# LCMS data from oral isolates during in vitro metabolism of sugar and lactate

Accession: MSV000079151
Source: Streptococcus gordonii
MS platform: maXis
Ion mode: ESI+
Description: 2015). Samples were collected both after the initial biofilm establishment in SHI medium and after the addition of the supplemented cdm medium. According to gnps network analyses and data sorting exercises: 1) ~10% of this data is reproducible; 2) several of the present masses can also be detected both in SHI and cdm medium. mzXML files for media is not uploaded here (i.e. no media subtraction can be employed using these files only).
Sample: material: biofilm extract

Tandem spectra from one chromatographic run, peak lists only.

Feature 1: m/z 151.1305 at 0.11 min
Product m/z: 92.0502, 94.0679, 106.0652, 107.0987, 110.9785, 119.0190, 119.0689, 120.0798, 132.0044, 134.0966, 134.9474, 135.1044, 135.9294, 136.1067, 146.1067, 148.1102, 151.1304
RA: 3, 2, 2, 3, 2, 3, 3, 18, 3, 27, 3, 100, 2, 16, 3, 2, 22

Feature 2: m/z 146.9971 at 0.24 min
Product m/z: 98.9771, 104.0092, 106.0017, 110.9752, 111.0057, 112.0798, 112.9918, 118.0634, 120.0821, 121.9681, 124.0136, 127.8846, 129.1040, 130.0862, 130.9991, 131.0881, 134.0940, 135.1053
RA: 6, 6, 5, 6, 6, 6, 4, 9, 13, 6, 6, 5, 7, 100, 6, 13, 12, 13

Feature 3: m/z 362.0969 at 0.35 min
Product m/z: 97.0305, 127.0367, 128.0151, 144.0236, 145.0478, 152.0524, 159.0017, 159.9740, 163.0581, 182.9969, 185.0379, 191.0381, 200.0445, 201.0061, 203.0512, 226.0238, 266.9738, 268.0479, 281.0702, 285.1514, 325.1138, 362.0933
RA: 25, 42, 17, 16, 43, 24, 22, 17, 46, 18, 71, 45, 21, 23, 100, 16, 16, 16, 72, 16, 21, 21

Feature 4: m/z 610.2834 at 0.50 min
Product m/z: 127.0911, 155.0860, 171.0746, 178.1378, 184.1078, 189.0844, 190.0718, 199.1077, 229.0979, 244.1208, 260.0699, 405.1080, 417.9624, 424.0180, 437.2083, 449.1654, 456.2000, 473.2985, 478.0609, 524.1312, 608.0605, 610.2811
RA: 12, 14, 25, 11, 13, 13, 14, 10, 11, 12, 12, 12, 12, 11, 12, 11, 11, 12, 12, 11, 11, 100

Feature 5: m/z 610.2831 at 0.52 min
Product m/z: 155.0780, 189.0875, 191.0251, 202.9565, 203.1011, 255.0681, 265.0780, 268.1293, 270.1471, 286.1385, 299.1103, 382.9674, 401.0206, 421.0072, 421.1052, 423.4854, 440.2263, 456.2104, 496.2276, 513.2036, 608.0162, 610.2812
RA: 24, 44, 14, 12, 13, 13, 13, 16, 12, 43, 15, 12, 14, 15, 12, 14, 13, 13, 12, 17, 13, 100

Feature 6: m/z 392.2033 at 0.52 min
Product m/z: 114.1093, 127.0856, 143.0793, 145.0586, 147.1087, 155.0437, 199.1032, 226.1176, 226.1477, 248.9078, 255.1487, 283.1475, 296.1575, 301.1781, 320.1757, 320.6756, 321.1758, 334.1764, 334.6812, 348.9934, 351.0816, 392.1999
RA: 12, 13, 15, 21, 23, 18, 14, 14, 14, 12, 14, 16, 12, 15, 100, 47, 14, 39, 34, 11, 13, 11

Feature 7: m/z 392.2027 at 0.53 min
Product m/z: 117.0652, 145.0607, 149.0219, 171.0739, 183.0761, 187.0711, 193.0494, 211.0653, 228.0990, 248.1003, 251.0380, 264.9906, 299.7750, 301.1964, 320.1748, 320.6697, 321.1864, 334.1797, 356.1075, 363.1840, 383.2024, 384.2187
RA: 24, 30, 16, 20, 17, 24, 15, 17, 23, 15, 14, 16, 14, 26, 100, 37, 26, 51, 14, 24, 20, 15

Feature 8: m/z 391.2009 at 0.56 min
Product m/z: 127.0487, 127.0852, 145.0585, 149.0230, 155.0828, 167.0149, 171.0766, 180.1143, 182.9593, 230.1435, 235.0768, 255.1444, 285.1171, 306.0965, 320.1779, 320.6769, 334.1789, 334.6797, 335.1814, 368.0703, 382.6956, 391.1982
RA: 13, 13, 24, 37, 19, 14, 13, 15, 14, 14, 14, 14, 17, 13, 28, 23, 100, 34, 19, 13, 13, 34

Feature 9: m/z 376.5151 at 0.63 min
Product m/z: 93.0687, 120.0805, 136.0616, 166.0860, 169.1004, 189.0881, 211.1472, 219.9376, 240.0583, 264.0584, 267.0779, 272.0772, 286.1470, 302.9431, 315.0870, 333.0982, 333.1236, 336.8134, 340.8761, 345.7805, 357.2314, 374.1431
RA: 14, 95, 19, 100, 15, 14, 18, 14, 16, 16, 14, 16, 20, 17, 16, 16, 21, 14, 19, 21, 16, 14

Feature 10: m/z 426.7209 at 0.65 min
Product m/z: 101.0730, 154.0738, 166.0839, 171.0808, 173.0979, 188.9814, 192.9996, 203.0757, 214.0306, 256.1022, 258.1414, 261.1237, 264.0972, 265.1322, 267.0694, 295.1891, 315.0256, 362.6874, 363.1884, 387.1383, 392.1378, 426.7146
RA: 14, 13, 19, 17, 11, 11, 13, 11, 11, 11, 12, 11, 13, 15, 24, 14, 12, 100, 52, 11, 12, 12

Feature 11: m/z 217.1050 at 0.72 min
Product m/z: 116.0693, 118.0849, 129.1005, 130.0451, 154.1331, 155.1205, 155.1478, 157.0724, 161.0254, 163.1054, 171.9895, 174.9882, 177.0087, 181.1038, 187.1204, 195.0872, 197.0900, 198.0907, 200.0805, 214.9254, 215.1461, 217.1023
RA: 13, 11, 12, 11, 12, 14, 11, 13, 14, 13, 14, 23, 11, 13, 10, 12, 21, 16, 13, 11, 15, 100

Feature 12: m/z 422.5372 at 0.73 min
Product m/z: 112.9981, 121.1035, 131.0054, 137.0686, 152.0622, 158.0942, 164.9892, 166.1005, 202.0588, 208.9628, 235.0065, 239.9966, 256.9979, 274.9241, 303.0297, 329.9601, 355.1317, 361.1502, 377.0142, 397.0265, 412.0190, 412.6630
RA: 55, 60, 55, 49, 50, 68, 51, 50, 52, 55, 53, 50, 48, 52, 50, 59, 55, 49, 100, 52, 47, 47

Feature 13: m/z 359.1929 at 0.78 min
Product m/z: 105.0305, 127.0509, 143.1182, 155.0734, 163.0733, 171.1127, 181.9913, 189.0873, 190.0897, 191.0938, 219.0530, 227.0721, 227.1004, 231.0752, 239.0017, 239.0509, 245.0888, 296.0410, 303.1162, 339.0831, 356.6860, 357.2104
RA: 6, 5, 15, 6, 8, 17, 6, 100, 11, 5, 5, 7, 5, 6, 5, 5, 5, 5, 5, 7, 5, 7

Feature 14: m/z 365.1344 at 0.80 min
Product m/z: 125.0466, 129.1072, 131.0001, 152.0081, 159.0063, 191.0938, 195.1650, 197.8768, 198.0588, 227.0271, 244.0928, 274.0405, 275.0891, 278.1476, 295.1617, 296.0377, 299.0311, 311.9247, 318.6885, 318.7951, 357.1560, 365.1337
RA: 20, 13, 23, 14, 16, 14, 14, 13, 13, 15, 16, 17, 13, 14, 14, 16, 14, 15, 18, 15, 19, 100

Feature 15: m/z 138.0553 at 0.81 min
Product m/z: 92.0481, 93.0552, 94.0640, 118.9255, 120.0087, 120.0445, 121.0728, 136.1099, 138.0527
RA: 14, 9, 14, 15, 12, 16, 26, 11, 100

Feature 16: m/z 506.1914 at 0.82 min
Product m/z: 127.0912, 130.0519, 143.0827, 171.0784, 176.0482, 187.0773, 188.0741, 205.0799, 231.0934, 250.1097, 266.0542, 266.7299, 279.0910, 318.1288, 319.1416, 342.1190, 404.4033, 418.0559, 423.1798, 428.7068, 442.1868, 506.1905
RA: 11, 13, 27, 11, 11, 11, 13, 18, 12, 11, 11, 12, 12, 100, 20, 12, 15, 11, 16, 11, 11, 12

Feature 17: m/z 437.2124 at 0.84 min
Product m/z: 110.0724, 120.0872, 136.0730, 142.0764, 163.0698, 185.0974, 189.0689, 200.9710, 203.1035, 204.1097, 207.1113, 222.0885, 225.0673, 235.1125, 238.0335, 247.1338, 269.1568, 392.1075, 420.3133, 433.1272, 435.6824, 437.2072
RA: 16, 16, 15, 16, 16, 15, 16, 16, 100, 18, 21, 15, 22, 24, 16, 15, 24, 15, 18, 15, 16, 34

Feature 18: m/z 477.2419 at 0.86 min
Product m/z: 143.0784, 153.1070, 171.0743, 171.2022, 197.1077, 237.1317, 248.0984, 250.1163, 251.1191, 258.0231, 288.1484, 289.1470, 323.1701, 351.1823, 361.1427, 375.9738, 382.1423, 384.0822, 386.9464, 441.7225, 444.8022, 455.1535
RA: 16, 13, 11, 12, 10, 12, 11, 100, 25, 15, 20, 19, 11, 12, 15, 11, 12, 11, 11, 14, 15, 13

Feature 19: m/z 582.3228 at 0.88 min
Product m/z: 129.1026, 155.0772, 169.0141, 189.0443, 195.0705, 212.0988, 215.1389, 232.9790, 240.1045, 240.1348, 241.0923, 339.0120, 351.1861, 353.0982, 358.1805, 414.2519, 418.0601, 434.1220, 454.1181, 476.1439, 513.7313, 582.3229
RA: 32, 7, 8, 8, 8, 8, 22, 8, 10, 16, 8, 9, 10, 9, 8, 8, 9, 8, 7, 9, 8, 100

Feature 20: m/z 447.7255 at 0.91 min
Product m/z: 143.1184, 156.0912, 170.0558, 197.1077, 230.0388, 244.1228, 258.1044, 276.1158, 277.1228, 325.1588, 326.1716, 374.0583, 396.8548, 398.1881, 404.1312, 410.2068, 410.7130, 411.2034, 414.1952, 433.2019, 446.2158, 447.7226
RA: 19, 16, 16, 22, 18, 34, 16, 100, 25, 16, 28, 17, 17, 23, 16, 16, 21, 26, 17, 15, 46, 31

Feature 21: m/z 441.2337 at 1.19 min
Product m/z: 128.1052, 130.0503, 147.0757, 159.0716, 169.1302, 197.1284, 198.1204, 230.1071, 233.9491, 244.1289, 244.9892, 247.9386, 249.1874, 289.0631, 304.1428, 310.0542, 314.3865, 326.1691, 351.9958, 419.0413, 419.8280, 441.2303
RA: 17, 16, 21, 17, 28, 31, 15, 19, 18, 93, 18, 16, 15, 20, 15, 15, 16, 63, 17, 16, 17, 100

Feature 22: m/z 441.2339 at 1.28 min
Product m/z: 116.0704, 128.0692, 169.1354, 171.1164, 177.0070, 181.0932, 197.1309, 227.1024, 229.1103, 244.1280, 245.1148, 253.1173, 326.1681, 330.9986, 335.1573, 392.2063, 397.0929, 397.4341, 412.8396, 436.9880, 439.7214, 441.2330
RA: 10, 10, 30, 12, 11, 10, 14, 55, 18, 21, 23, 11, 53, 10, 12, 10, 10, 11, 10, 14, 11, 100

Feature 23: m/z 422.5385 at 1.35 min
Product m/z: 99.0563, 112.9918, 130.9996, 132.0021, 149.0152, 246.9714, 268.1035, 279.2076, 285.1549, 306.0305, 311.1627, 313.1001, 324.0045, 329.0644, 340.0794, 357.0059, 376.7037, 377.0105, 386.0391, 390.3758, 391.9739, 397.0256
RA: 55, 55, 100, 57, 59, 61, 60, 60, 48, 67, 48, 58, 56, 56, 61, 51, 52, 85, 50, 66, 62, 50

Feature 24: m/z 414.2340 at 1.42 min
Product m/z: 130.0466, 143.1189, 157.1287, 171.0851, 174.9920, 184.9892, 198.1065, 211.0770, 213.0942, 227.0992, 231.1177, 244.1277, 249.9420, 292.1674, 295.2063, 302.1193, 319.1045, 396.2288, 401.4872, 404.1634, 412.6697, 414.2284
RA: 11, 29, 11, 14, 13, 14, 11, 11, 13, 24, 14, 100, 11, 13, 14, 11, 13, 14, 13, 15, 12, 31

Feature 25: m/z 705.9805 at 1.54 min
Product m/z: 197.0853, 256.0959, 319.1364, 330.9441, 396.7201, 398.1285, 412.9770, 459.1064, 461.8610, 524.1905, 526.1964, 541.0416, 548.2872, 551.6616, 571.1071, 591.1217, 602.0179, 613.0322, 644.0096, 645.0096, 662.0015, 705.9831
RA: 14, 14, 14, 12, 14, 13, 18, 12, 21, 16, 11, 14, 11, 16, 11, 14, 26, 15, 100, 25, 12, 16

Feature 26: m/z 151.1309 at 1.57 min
Product m/z: 108.9831, 110.9730, 118.0611, 119.0710, 120.0815, 121.0729, 123.0893, 131.0001, 132.0013, 134.0952, 135.1036, 136.1076, 137.0197, 146.9980, 149.1290, 151.1317
RA: 13, 9, 22, 13, 20, 9, 10, 14, 10, 88, 100, 22, 5, 11, 16, 31

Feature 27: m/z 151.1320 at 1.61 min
Product m/z: 98.9830, 106.0652, 108.9873, 115.0531, 116.0608, 119.0145, 119.0580, 120.0843, 122.0955, 126.9545, 128.0174, 132.0035, 132.0775, 132.9985, 133.0881, 134.0941, 134.9358, 135.1041, 135.8876, 136.1095, 137.1153, 151.1290
RA: 12, 10, 8, 12, 11, 11, 10, 21, 12, 9, 11, 13, 10, 12, 13, 43, 10, 100, 7, 25, 15, 24

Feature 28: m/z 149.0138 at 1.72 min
Product m/z: 92.0501, 106.0029, 107.0698, 112.9537, 120.0808, 121.0226, 128.0534, 132.0002, 133.0330, 133.0903, 134.0965, 135.1042, 135.9642, 136.1081, 147.0029
RA: 16, 22, 11, 12, 11, 12, 12, 12, 10, 8, 81, 100, 15, 13, 8

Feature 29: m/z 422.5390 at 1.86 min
Product m/z: 149.0114, 166.0851, 200.1059, 224.1040, 228.1050, 236.1092, 239.0018, 261.0465, 261.1242, 279.0614, 280.0994, 283.1084, 290.0384, 314.2054, 331.2133, 333.0728, 338.2576, 349.1899, 358.1121, 375.1562, 377.0081, 386.0231
RA: 62, 55, 67, 55, 60, 71, 56, 54, 72, 56, 72, 100, 61, 58, 78, 65, 65, 64, 65, 58, 60, 61

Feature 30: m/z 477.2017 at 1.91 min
Product m/z: 211.1146, 219.1124, 235.0739, 263.0795, 270.9492, 271.0975, 280.0986, 281.0813, 283.1048, 284.1066, 287.0669, 299.0926, 301.1170, 317.1019, 376.6548, 377.0248, 387.2402, 390.0219, 399.0187, 453.1391, 464.5597, 470.1916
RA: 4, 7, 4, 4, 5, 8, 4, 9, 100, 21, 5, 14, 9, 18, 4, 4, 5, 4, 5, 5, 4, 5

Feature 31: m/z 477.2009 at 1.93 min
Product m/z: 168.7917, 175.0305, 198.0897, 246.0777, 253.0883, 255.1082, 256.9694, 261.1136, 269.0558, 281.0796, 283.1037, 284.1089, 295.1995, 299.0621, 299.0906, 317.1001, 335.0903, 363.0781, 381.6701, 389.1284, 403.2438, 455.5402
RA: 5, 4, 6, 4, 9, 5, 4, 5, 4, 7, 100, 8, 4, 5, 12, 14, 5, 4, 4, 4, 4, 5

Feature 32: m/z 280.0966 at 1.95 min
Product m/z: 107.0492, 154.0739, 159.0441, 162.0347, 163.9989, 169.0271, 175.0042, 180.0369, 196.0558, 216.0971, 218.0940, 219.1116, 225.0973, 233.1007, 233.1341, 234.1075, 253.0788, 261.2235, 263.2087, 268.1338, 277.1794, 280.0948
RA: 63, 58, 68, 56, 56, 47, 48, 49, 60, 49, 47, 96, 59, 53, 57, 50, 50, 52, 53, 53, 54, 100

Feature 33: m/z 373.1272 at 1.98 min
Product m/z: 131.0006, 132.0057, 137.0710, 149.0098, 167.0201, 177.0072, 192.9970, 205.0117, 253.0821, 260.0508, 269.9380, 271.9329, 280.1004, 281.0840, 283.1098, 289.1111, 299.0901, 300.0864, 321.0914, 343.1147, 361.1318, 362.1257
RA: 43, 10, 12, 27, 17, 100, 18, 11, 19, 10, 10, 11, 10, 22, 24, 14, 20, 20, 11, 16, 16, 11

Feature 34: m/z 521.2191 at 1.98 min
Product m/z: 107.0482, 136.0742, 147.0432, 155.0810, 197.1285, 233.1267, 261.1228, 262.1261, 280.0909, 281.0817, 299.0888, 300.0921, 317.1053, 335.0984, 478.2060, 495.2048, 501.2122, 519.2156, 521.2169
RA: 4, 15, 2, 10, 3, 3, 100, 17, 3, 3, 3, 2, 2, 2, 3, 2, 3, 3, 5

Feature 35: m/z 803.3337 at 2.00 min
Product m/z: 280.0938, 283.1044, 284.1070, 299.0674, 300.0611, 317.0805, 325.1158, 335.0870, 345.0736, 363.0817, 364.0938, 410.1555, 410.6521, 413.1510, 540.2081, 540.7097, 541.1912, 543.2189, 544.2081, 559.1761, 605.1950, 606.1934
RA: 43, 100, 18, 16, 12, 29, 10, 13, 42, 54, 17, 13, 16, 9, 23, 9, 14, 10, 8, 10, 24, 12

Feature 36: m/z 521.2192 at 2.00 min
Product m/z: 107.0499, 136.0761, 155.0836, 233.1280, 258.1108, 261.1227, 262.1264, 263.1290, 519.2216, 521.2143
RA: 4, 16, 6, 7, 2, 100, 16, 3, 3, 5

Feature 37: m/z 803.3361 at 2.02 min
Product m/z: 280.0955, 281.0874, 281.1262, 283.1068, 284.1056, 299.0685, 301.1076, 317.0790, 335.0889, 345.0736, 363.0848, 364.0927, 410.1539, 410.6545, 481.4392, 540.2114, 540.7079, 541.1959, 542.2042, 543.2217, 559.1874, 605.1902
RA: 79, 9, 9, 100, 20, 26, 13, 14, 19, 27, 13, 23, 20, 30, 9, 12, 19, 36, 8, 9, 11, 23

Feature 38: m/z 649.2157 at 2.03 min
Product m/z: 261.1205, 286.1201, 299.0727, 316.0331, 317.0782, 318.0835, 325.1265, 334.0578, 335.0873, 336.0957, 362.0711, 389.1022, 390.1672, 406.0901, 407.1071, 408.1079, 411.0860, 454.1130, 517.6905, 521.6511, 646.0183, 649.2150
RA: 18, 14, 29, 16, 100, 15, 15, 14, 29, 28, 19, 53, 21, 15, 34, 15, 15, 22, 15, 15, 18, 15

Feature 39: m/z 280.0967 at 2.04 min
Product m/z: 107.0480, 116.9631, 124.0029, 135.0213, 138.0631, 171.0513, 172.9593, 181.0504, 189.1046, 192.9915, 193.0385, 197.1078, 201.0474, 205.0459, 211.0378, 243.0332, 260.0283, 261.1222, 261.1592, 271.0738, 272.0609, 280.0961
RA: 26, 15, 14, 14, 16, 14, 15, 15, 17, 15, 31, 14, 14, 17, 14, 14, 15, 21, 15, 18, 14, 100

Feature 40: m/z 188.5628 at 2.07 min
Product m/z: 100.9570, 101.9312, 107.0506, 109.0850, 116.9674, 120.0110, 123.0033, 128.0467, 128.9491, 135.9480, 137.0501, 137.0711, 137.0920, 142.1572, 144.9518, 145.9304, 146.0501, 152.0635, 159.0416, 168.0496, 176.0431, 177.0574
RA: 13, 12, 12, 14, 13, 14, 12, 13, 12, 14, 14, 15, 13, 12, 13, 15, 11, 13, 23, 100, 13, 68

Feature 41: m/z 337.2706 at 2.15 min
Product m/z: 120.0764, 128.9423, 129.1050, 140.0673, 145.9864, 167.0818, 172.9462, 190.0692, 199.0460, 211.1551, 216.0912, 225.0465, 226.0119, 230.9876, 234.0192, 235.0799, 301.1826, 313.1106, 317.1487, 326.1358, 335.2492, 337.2694
RA: 14, 14, 13, 15, 17, 12, 16, 19, 15, 15, 16, 15, 14, 18, 15, 15, 13, 12, 27, 15, 24, 100

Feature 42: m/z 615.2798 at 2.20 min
Product m/z: 129.1017, 150.0574, 155.0785, 181.0951, 199.1050, 210.0922, 222.1258, 224.1100, 233.9766, 240.1278, 247.1101, 248.1190, 278.9881, 286.1404, 309.1894, 332.9639, 345.8695, 351.1587, 369.1775, 447.0634, 466.2212, 615.2759
RA: 21, 14, 12, 22, 18, 12, 22, 12, 14, 29, 64, 18, 11, 39, 12, 12, 12, 14, 18, 13, 13, 100

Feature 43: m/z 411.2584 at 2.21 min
Product m/z: 116.0722, 127.8823, 173.0430, 207.9084, 213.1227, 214.1265, 223.1101, 232.1506, 237.0705, 255.9941, 286.1640, 292.9641, 297.0900, 302.8809, 311.1732, 316.9502, 339.2174, 341.2409, 343.1287, 387.2050, 391.3318, 409.2083
RA: 10, 10, 10, 10, 100, 19, 12, 11, 10, 10, 12, 10, 12, 11, 11, 12, 15, 10, 10, 11, 12, 13

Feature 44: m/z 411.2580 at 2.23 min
Product m/z: 93.0726, 116.0691, 151.0039, 185.9813, 200.9401, 213.1241, 214.1266, 265.0102, 276.9508, 297.2032, 301.1032, 304.0839, 311.0819, 314.2103, 317.1841, 321.2198, 323.2203, 341.2474, 343.0955, 347.1439, 359.2420, 380.9490
RA: 8, 19, 8, 8, 10, 100, 10, 7, 9, 10, 11, 10, 12, 9, 10, 8, 8, 8, 7, 11, 13, 9

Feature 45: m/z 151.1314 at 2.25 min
Product m/z: 91.0541, 94.8958, 109.0122, 110.0140, 120.0773, 121.0838, 122.0955, 131.0069, 132.0386, 132.9067, 134.0954, 135.1042, 136.1073, 137.0640, 148.0011
RA: 16, 12, 11, 11, 8, 10, 8, 13, 10, 14, 30, 100, 39, 5, 10

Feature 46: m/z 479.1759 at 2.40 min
Product m/z: 110.1100, 171.0877, 198.0504, 205.0885, 251.0814, 252.0840, 261.1012, 262.0926, 265.1429, 269.0930, 270.0995, 283.0482, 310.7800, 313.1985, 331.2142, 369.6909, 387.2274, 387.6687, 398.1285, 402.1573, 438.1910, 472.2089
RA: 5, 6, 5, 5, 100, 15, 6, 5, 5, 5, 5, 5, 5, 5, 5, 5, 10, 13, 5, 6, 5, 5

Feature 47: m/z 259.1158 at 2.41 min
Product m/z: 110.9742, 113.0701, 120.0807, 123.0120, 128.9852, 136.0743, 151.9886, 153.0212, 159.1394, 167.9214, 194.1266, 201.0953, 207.0484, 214.0860, 233.0277, 235.0435, 245.1107, 247.0620, 253.0602, 255.0386, 257.2537, 259.1143
RA: 12, 10, 10, 10, 9, 9, 12, 10, 11, 13, 13, 10, 10, 11, 9, 10, 10, 9, 9, 9, 12, 100

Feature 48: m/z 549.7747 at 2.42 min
Product m/z: 143.0835, 159.0762, 171.0781, 187.0711, 244.1676, 258.1060, 263.0633, 323.0306, 333.1728, 374.1632, 383.1857, 402.1649, 414.2283, 448.2296, 456.7490, 486.7339, 487.2256, 487.7260, 506.7276, 541.2628, 541.7919, 549.7745
RA: 16, 24, 18, 100, 27, 32, 13, 13, 18, 12, 12, 16, 37, 17, 13, 19, 22, 24, 12, 25, 13, 59

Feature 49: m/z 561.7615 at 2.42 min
Product m/z: 243.1051, 260.1249, 278.0780, 299.1393, 333.0256, 337.2705, 352.1341, 358.1875, 362.0623, 374.1624, 375.0753, 375.6806, 398.2080, 408.1501, 409.8244, 435.1136, 438.6953, 457.5557, 480.2174, 481.2359, 538.7758, 561.7612
RA: 13, 29, 13, 26, 13, 14, 15, 14, 13, 13, 24, 13, 17, 13, 13, 13, 15, 13, 13, 13, 15, 100

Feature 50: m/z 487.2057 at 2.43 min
Product m/z: 157.0974, 185.0921, 197.1273, 217.0841, 219.0796, 227.9457, 229.0046, 242.1515, 249.1214, 259.1139, 260.1180, 261.1191, 263.0666, 280.0728, 305.1154, 309.1298, 333.1091, 339.1404, 371.2079, 394.1043, 402.7962, 484.5578
RA: 6, 7, 7, 9, 7, 6, 6, 7, 8, 100, 11, 11, 7, 13, 9, 7, 7, 6, 6, 9, 6, 7

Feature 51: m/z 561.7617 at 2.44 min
Product m/z: 193.9974, 197.1049, 211.1059, 222.1242, 223.0697, 260.1237, 324.0652, 329.1552, 332.6625, 337.2713, 357.1736, 378.1055, 383.6767, 400.4669, 403.1557, 408.9989, 467.7435, 470.9427, 499.2283, 526.0649, 553.2755, 561.7566
RA: 15, 15, 14, 15, 16, 22, 15, 36, 15, 27, 15, 15, 15, 16, 19, 16, 15, 15, 49, 19, 19, 100

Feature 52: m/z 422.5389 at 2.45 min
Product m/z: 131.0035, 140.1073, 163.0572, 171.1137, 175.0331, 185.1285, 187.1120, 195.0816, 231.1449, 251.1579, 268.1262, 301.1204, 312.1604, 324.6602, 332.6697, 352.7916, 356.1130, 377.0120, 388.7886, 391.1230, 397.0294, 420.6971
RA: 59, 29, 29, 28, 30, 100, 36, 28, 28, 28, 29, 32, 28, 29, 32, 29, 31, 49, 39, 32, 29, 29

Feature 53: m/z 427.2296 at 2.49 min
Product m/z: 127.0856, 141.0804, 143.0849, 171.0759, 172.0913, 203.1036, 212.1428, 225.1141, 226.1494, 230.1414, 239.0848, 255.1406, 282.7971, 344.6712, 348.1419, 351.0816, 363.1970, 363.6990, 364.1985, 396.1891, 400.4669, 425.2151
RA: 24, 15, 14, 22, 14, 14, 18, 14, 13, 14, 16, 23, 15, 15, 17, 14, 100, 42, 14, 14, 17, 14

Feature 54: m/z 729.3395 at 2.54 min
Product m/z: 129.1028, 181.0958, 187.0775, 268.1271, 269.1227, 301.1457, 369.1790, 373.2087, 386.0271, 417.6737, 457.8920, 525.2515, 543.2770, 545.2159, 549.4249, 553.0555, 588.7146, 622.0266, 643.9984, 687.8937, 708.0199, 729.3361
RA: 17, 16, 16, 17, 27, 16, 21, 17, 17, 20, 17, 19, 38, 17, 17, 18, 21, 23, 16, 19, 18, 100

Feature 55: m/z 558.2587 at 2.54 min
Product m/z: 127.0867, 155.0804, 195.0761, 226.1196, 244.1367, 293.1309, 317.1344, 344.1468, 373.6697, 382.1151, 388.2081, 395.7931, 434.6654, 446.2010, 464.1479, 474.6556, 486.0265, 495.2467, 510.2370, 547.2812, 556.2521, 558.2614
RA: 40, 20, 18, 21, 21, 18, 23, 18, 24, 20, 20, 21, 22, 19, 26, 20, 19, 18, 38, 18, 20, 100

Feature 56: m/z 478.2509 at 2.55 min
Product m/z: 129.0677, 143.0787, 147.0766, 155.0786, 171.0763, 187.1096, 188.1005, 197.1025, 214.1267, 218.1143, 256.1681, 357.1748, 367.1668, 369.6978, 405.2149, 405.7188, 433.7259, 434.2386, 459.2165, 469.2417, 469.2910, 478.2510
RA: 23, 27, 57, 22, 34, 23, 33, 39, 34, 36, 22, 21, 33, 32, 40, 22, 22, 22, 29, 41, 29, 100

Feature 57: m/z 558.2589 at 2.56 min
Product m/z: 129.0643, 129.1005, 143.1150, 155.0795, 173.0979, 194.0905, 198.1204, 223.1070, 233.0216, 259.1336, 272.0871, 279.1476, 296.1199, 374.1546, 379.2107, 438.1910, 455.1960, 467.0551, 482.1993, 492.5504, 556.7543, 558.2517
RA: 15, 13, 12, 14, 13, 15, 18, 12, 16, 12, 13, 12, 15, 13, 14, 14, 16, 14, 13, 13, 17, 100

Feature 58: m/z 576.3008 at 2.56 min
Product m/z: 143.0888, 143.1460, 217.1187, 245.1138, 259.1368, 266.1263, 276.1299, 313.1492, 315.1530, 320.1683, 363.1801, 398.1654, 407.1977, 427.0972, 500.2413, 508.7276, 524.3090, 565.7596, 566.7637, 569.7810, 574.7308, 576.3013
RA: 18, 21, 42, 17, 18, 20, 18, 18, 20, 18, 23, 25, 20, 21, 26, 19, 28, 19, 18, 19, 21, 100

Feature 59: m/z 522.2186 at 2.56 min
Product m/z: 120.0795, 143.0790, 171.0738, 187.0745, 189.0799, 205.0872, 211.0220, 251.0948, 252.1018, 270.1079, 318.1268, 319.1326, 332.1431, 333.0328, 333.1526, 381.1004, 442.5343, 450.2374, 476.1439, 476.1786, 513.7477, 522.2195
RA: 13, 17, 9, 16, 9, 14, 9, 8, 9, 8, 100, 20, 23, 9, 12, 11, 9, 9, 8, 9, 8, 16

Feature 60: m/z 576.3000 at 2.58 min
Product m/z: 110.0734, 205.0543, 217.1134, 261.1108, 267.1103, 314.1705, 363.1725, 373.9621, 383.4427, 425.1827, 446.4784, 455.4592, 509.9132, 516.2197, 528.3222, 542.2319, 543.7298, 545.2654, 545.7364, 566.7589, 572.7607, 576.2981
RA: 16, 15, 26, 22, 16, 45, 16, 16, 21, 16, 17, 19, 22, 18, 16, 21, 16, 21, 16, 24, 23, 100

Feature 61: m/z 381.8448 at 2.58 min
Product m/z: 101.0726, 110.0704, 138.0636, 181.1047, 183.1459, 210.0719, 217.1169, 237.1331, 259.1336, 266.1237, 267.1071, 272.7999, 292.9060, 313.2020, 318.1559, 320.1148, 351.1748, 354.8917, 361.6572, 379.1928, 379.6525, 381.8450
RA: 33, 49, 21, 22, 21, 31, 45, 23, 29, 26, 20, 21, 23, 26, 21, 23, 20, 22, 23, 23, 20, 100

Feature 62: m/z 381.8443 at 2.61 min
Product m/z: 110.0707, 129.1005, 201.1235, 209.1125, 217.1214, 229.1527, 238.1073, 252.0892, 266.1256, 270.1341, 271.1490, 274.0636, 292.1232, 296.1143, 296.2056, 315.1721, 363.1748, 366.1675, 377.1865, 378.8628, 380.1763, 381.8434
RA: 25, 26, 18, 21, 23, 54, 20, 20, 60, 21, 22, 21, 18, 25, 25, 18, 51, 19, 19, 32, 24, 100

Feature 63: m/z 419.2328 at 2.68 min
Product m/z: 127.0844, 143.0809, 143.1172, 156.9876, 171.0737, 171.1109, 193.9985, 215.1195, 226.1175, 249.1464, 255.1464, 268.1272, 284.1609, 285.0585, 312.1655, 333.6796, 334.1783, 334.6783, 335.1799, 335.6857, 351.2041, 400.2277
RA: 12, 11, 32, 7, 13, 8, 7, 11, 11, 11, 15, 8, 12, 12, 11, 7, 100, 56, 15, 9, 9, 8
